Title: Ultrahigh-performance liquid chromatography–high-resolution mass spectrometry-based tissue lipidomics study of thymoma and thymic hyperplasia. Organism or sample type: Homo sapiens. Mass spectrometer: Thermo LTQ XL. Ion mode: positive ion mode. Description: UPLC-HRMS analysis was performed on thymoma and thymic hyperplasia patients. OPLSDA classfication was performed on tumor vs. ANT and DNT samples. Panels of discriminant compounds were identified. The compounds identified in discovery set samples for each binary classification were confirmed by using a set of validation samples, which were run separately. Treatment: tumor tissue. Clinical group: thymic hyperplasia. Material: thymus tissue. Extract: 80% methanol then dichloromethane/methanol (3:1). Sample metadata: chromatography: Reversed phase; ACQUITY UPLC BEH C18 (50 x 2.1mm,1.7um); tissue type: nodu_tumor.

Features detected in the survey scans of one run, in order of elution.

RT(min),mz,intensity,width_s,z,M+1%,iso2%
7.57,759.617,1.5e4,13,-,-,-
7.58,768.566,1.2e5,5,-,-,-
7.60,836.542,1.4e5,29,-,-,-
7.60,100.512,1.1e5,18,-,-,-
7.60,102.091,5.7e4,11,-,-,-
7.60,198.076,5.4e4,4,-,-,-
7.60,782.550,2.7e4,8,-,-,-
7.60,522.523,1.7e4,10,-,-,-
7.61,783.604,2.2e4,20,-,-,-
7.61,772.565,1.8e4,8,-,-,-
7.61,888.567,1.4e4,11,-,-,-
7.63,809.608,3.0e4,6,-,-,-
7.63,392.287,1.7e4,57,-,-,-
7.64,810.533,2.0e4,17,-,-,-
7.64,703.593,1.5e4,7,-,-,-
7.66,810.653,2.8e4,21,-,-,-
7.66,758.616,2.4e4,18,-,-,-
7.66,100.623,1.7e4,7,-,-,-
7.67,810.545,2.2e4,20,1,56,-
7.67,834.543,1.9e4,9,-,-,-
7.67,791.553,1.6e4,13,-,-,-
7.69,810.674,2.5e4,13,-,-,-
7.69,834.681,2.0e4,11,-,-,-
7.69,238.144,1.9e4,14,-,-,-
7.70,837.600,4.0e4,12,-,-,-
7.70,724.461,3.0e4,16,-,-,-
7.70,810.664,2.0e4,15,-,-,-
7.71,820.642,3.5e4,14,-,-,-
7.71,783.595,2.5e4,19,-,-,-
7.71,728.539,2.4e4,11,-,-,-
7.73,810.567,5.6e4,8,1,51,-
7.73,199.952,4.2e4,9,-,-,-
7.73,724.468,3.2e4,16,1,55,-
7.73,724.581,3.1e4,17,-,-,-
7.73,823.626,2.1e4,24,-,-,-
7.73,551.296,2.0e4,4,-,-,-
7.73,811.650,2.0e4,15,-,-,-
7.73,835.652,1.8e4,9,-,-,-
7.74,665.460,5.4e4,8,-,-,-
7.74,725.560,4.5e4,12,-,-,-
7.74,834.563,4.5e4,13,1,45,-
7.74,706.516,1.9e4,15,-,-,-
7.74,772.620,1.5e4,12,-,-,-
7.76,834.577,5.9e4,13,-,-,-
7.76,810.637,5.7e4,25,-,-,-
7.76,834.638,5.0e4,12,1,48,-
7.76,725.512,4.7e4,14,-,-,-
7.76,680.511,3.8e4,11,-,-,-
7.76,746.510,3.1e4,12,1,53,-
7.76,680.447,3.1e4,8,-,-,-
7.76,181.135,2.8e4,15,-,-,-
7.76,847.639,1.5e4,12,-,-,-
7.76,181.385,1.4e4,15,-,-,-
7.76,759.539,1.4e4,18,-,-,-
7.77,103.111,2.9e4,28,-,-,-
7.77,707.518,1.5e4,18,-,-,-
7.79,724.557,1.0e5,11,-,-,-
7.79,1047.795,2.7e4,12,-,-,-
7.79,724.451,2.7e4,7,-,-,-
7.79,552.305,2.1e4,11,-,-,-
7.80,199.953,4.0e4,5,-,-,-
7.80,846.636,3.1e4,11,-,-,-
7.80,724.475,2.9e4,17,-,-,-
7.80,764.573,2.8e4,12,-,-,-
7.80,607.378,2.7e4,16,1,46,-
7.80,750.496,2.5e4,10,-,-,-
7.80,724.605,2.4e4,15,-,-,-
7.80,724.433,2.3e4,6,-,-,-
7.80,834.653,2.2e4,12,-,-,-
7.80,674.512,1.8e4,21,-,-,-
7.82,724.504,9.0e4,15,1,43,-
7.82,724.570,7.3e4,10,1,42,-
7.82,904.617,3.6e4,12,-,-,-
7.82,681.461,2.1e4,10,-,-,-
7.82,751.514,2.0e4,6,-,-,-
7.82,552.311,2.0e4,7,-,-,-
7.83,1046.793,3.8e4,17,-,-,-
7.83,724.589,3.5e4,12,-,-,-
7.83,551.305,2.2e4,15,-,-,-
7.83,724.444,1.9e4,14,-,-,-
7.83,750.602,1.8e4,11,-,-,-
7.85,137.045,2.9e4,7,-,-,-
7.85,752.569,2.7e4,11,-,-,-
7.86,784.565,5.2e4,7,-,-,-
7.86,138.055,4.2e4,25,-,-,-
7.86,680.457,3.2e4,11,-,-,-
7.86,834.566,2.6e4,11,-,-,-
7.86,790.568,1.7e4,17,1,55,-
7.86,612.181,1.5e4,18,-,-,-
7.88,658.540,4.8e4,11,1,38,-
7.88,806.605,2.7e4,11,1,46,-
7.88,795.646,2.0e4,11,-,-,-
7.88,966.303,1.7e4,11,-,-,-
7.88,931.611,1.7e4,15,-,-,-
7.88,187.638,1.4e4,15,-,-,-
7.89,863.634,1.3e5,19,1,31,9
7.89,906.586,3.4e4,6,-,-,-
7.89,199.948,2.7e4,4,-,-,-
7.89,794.554,1.9e4,16,-,-,-
7.89,794.658,1.6e4,6,-,-,-
7.91,744.543,2.5e4,11,-,-,-
7.91,174.160,2.4e4,22,-,-,-
7.91,142.026,2.0e4,19,-,-,-
7.91,184.170,1.5e4,9,-,-,-
7.92,780.553,4.1e4,13,1,62,-
7.92,100.736,2.3e4,5,-,-,-
7.92,684.556,1.6e4,10,-,-,-
7.93,100.512,7.0e4,13,-,-,-
7.93,719.607,4.9e4,10,1,45,-
7.93,177.034,3.6e4,18,-,-,-
7.93,199.951,3.5e4,11,-,-,-
7.93,338.342,3.4e4,16,-,-,-
7.93,750.476,1.7e4,11,-,-,-
7.93,730.539,1.6e4,9,-,-,-
7.95,608.524,4.4e4,9,1,48,-
7.95,912.646,1.8e4,12,-,-,-
7.96,198.075,3.9e4,4,-,-,-
7.96,770.575,2.4e4,10,-,-,-
7.96,311.013,1.6e4,11,-,-,-
7.96,763.531,1.5e4,16,-,-,-
7.96,538.477,1.5e4,4,-,-,-
7.98,429.405,5.5e4,11,1,22,-
7.98,538.500,5.4e4,8,1,32,-
7.98,538.534,5.0e4,8,1,32,-
7.98,794.639,4.1e4,11,-,-,-
7.98,782.601,3.6e4,13,-,-,-
7.98,758.543,3.1e4,16,-,-,-
7.98,794.646,3.1e4,6,-,-,-
7.98,770.636,2.0e4,11,-,-,-
7.98,785.559,1.7e4,8,-,-,-
7.98,782.538,1.7e4,12,-,-,-
7.98,406.329,1.4e4,8,-,-,-
7.99,1098.012,9.4e4,4,1,59,-
7.99,921.857,3.6e4,6,1,68,-
7.99,576.474,3.5e4,5,-,-,-
7.99,704.560,3.3e4,9,-,-,-
7.99,795.574,2.1e4,12,-,-,-
7.99,705.576,1.9e4,33,-,-,-
7.99,770.642,1.6e4,4,-,-,-
8.01,560.501,6.1e4,6,1,36,-
8.01,583.577,5.8e4,6,1,41,-
8.01,707.542,1.8e4,14,-,-,-
8.01,880.606,1.7e4,5,-,-,-
8.02,198.081,5.2e4,4,-,-,-
8.02,783.606,1.6e4,14,-,-,-
8.04,170.066,2.5e4,24,-,-,-
8.04,918.607,1.6e4,6,-,-,-
8.04,746.530,1.6e4,11,1,57,-
8.05,756.551,6.7e4,12,-,-,-
8.05,770.588,4.1e4,10,-,-,-
8.05,742.590,2.6e4,6,1,54,-
8.07,836.598,4.6e4,9,-,-,-
8.07,751.564,3.9e4,7,-,-,-
8.07,734.764,3.8e4,3,-,-,-
8.07,199.952,3.8e4,6,-,-,-
8.07,966.322,1.9e4,9,-,-,-
8.07,189.102,1.7e4,8,-,-,-
8.07,618.449,1.6e4,5,-,-,-
8.07,840.578,1.5e4,8,-,-,-
8.07,241.582,1.5e4,9,-,-,-
8.07,768.537,1.5e4,12,-,-,-
8.08,734.440,4.6e4,10,3,87,-
8.08,745.609,2.8e4,7,-,-,-
8.08,734.859,2.6e4,9,2,73,-
8.08,734.873,2.2e4,12,2,84,-
8.10,734.708,6.7e4,10,-,-,-
8.10,780.588,5.7e4,10,1,50,-
8.10,734.431,4.1e4,11,3,97,-
8.10,733.612,3.9e4,5,-,-,-
8.10,735.439,3.6e4,12,-,-,-
8.10,734.928,2.5e4,9,-,-,-
8.10,734.260,2.4e4,8,-,-,-
8.10,734.918,2.3e4,10,-,-,-
8.10,735.223,2.1e4,9,-,-,-
8.10,728.826,1.5e4,9,-,-,-
8.11,734.638,1.5e5,15,1,41,12
8.11,734.477,8.0e4,12,1,52,-
8.11,734.492,7.7e4,12,1,68,-
8.11,757.555,4.2e4,10,-,-,-
8.11,906.592,4.2e4,10,-,-,-
8.11,734.385,3.3e4,13,2,67,-
8.11,183.770,3.1e4,10,-,-,-
8.11,735.686,2.8e4,10,-,-,-
8.11,734.348,2.6e4,11,2,77,-
8.11,736.891,2.2e4,11,-,-,-
8.13,183.645,9.0e4,14,2,16,-
8.13,163.129,7.9e4,7,-,-,-
8.13,198.077,7.2e4,3,-,-,-
8.13,735.449,4.3e4,10,-,-,-
8.13,163.240,4.3e4,8,-,-,-
8.13,772.524,3.6e4,11,1,53,-
8.13,734.826,3.4e4,10,2,50,-
8.13,734.958,2.7e4,7,2,118,-
8.13,733.570,2.6e4,7,-,-,-
8.13,734.949,1.9e4,10,-,-,-
8.14,735.618,1.1e5,11,1,27,-
8.14,734.313,3.1e4,9,2,129,-
8.14,734.288,2.8e4,10,2,116,-
8.14,734.969,2.5e4,5,-,-,-
8.14,734.896,2.3e4,10,3,76,-
